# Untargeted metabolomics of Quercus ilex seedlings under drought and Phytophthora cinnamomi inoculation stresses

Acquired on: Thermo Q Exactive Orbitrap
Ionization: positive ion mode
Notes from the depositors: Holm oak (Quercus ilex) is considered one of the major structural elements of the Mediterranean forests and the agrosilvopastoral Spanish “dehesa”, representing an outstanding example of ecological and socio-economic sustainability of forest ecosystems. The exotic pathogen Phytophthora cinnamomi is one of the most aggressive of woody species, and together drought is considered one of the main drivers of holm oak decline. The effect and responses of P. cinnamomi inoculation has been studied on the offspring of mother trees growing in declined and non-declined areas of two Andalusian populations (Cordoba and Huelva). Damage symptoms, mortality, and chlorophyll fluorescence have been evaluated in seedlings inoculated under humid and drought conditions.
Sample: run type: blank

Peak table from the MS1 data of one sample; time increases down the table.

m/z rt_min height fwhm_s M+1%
320.897 11.92 3.0e5 2 -
164.001 11.92 2.8e5 3 -
104.010 11.92 2.8e5 3 -
201.986 11.92 2.7e5 3 -
186.912 11.92 4.0e5 24 -
171.149 11.92 3.8e5 19 -
489.264 11.92 3.6e5 26 -
101.099 11.92 3.5e5 10 -
130.055 11.92 3.5e5 3 -
200.973 11.92 2.9e5 4 -
215.088 11.92 2.9e5 2 -
201.022 11.92 2.8e5 3 -
128.055 11.92 2.7e5 3 -
116.990 11.93 1.3e6 7 -
588.819 11.93 3.0e5 15 -
331.208 11.93 3.7e5 13 -
272.185 11.93 3.0e5 7 -
302.936 11.94 3.4e5 3 -
390.370 11.94 6.9e5 3 -
285.130 11.95 2.9e5 9 -
133.041 11.95 3.4e5 6 -
220.967 11.96 3.4e5 11 -
385.292 11.96 2.9e5 4 -
285.167 11.96 4.5e5 68 -
832.820 11.96 3.8e5 51 -
724.794 11.96 3.0e5 3 -
89.961 11.97 3.6e5 9 -
397.292 11.97 3.4e5 10 -
129.959 11.97 2.7e5 2 -
330.941 11.97 2.7e5 4 -
164.001 11.97 2.3e5 2 -
149.006 11.97 1.5e6 7 -
153.070 11.97 3.5e5 30 -
167.988 11.97 3.1e5 3 -
223.130 11.98 4.4e5 64 -
383.203 11.98 3.6e5 12 -
155.032 11.98 3.5e5 6 -
566.888 11.98 9.6e5 106 -
130.965 11.98 5.2e5 35 -
96.042 11.98 3.1e5 4 -
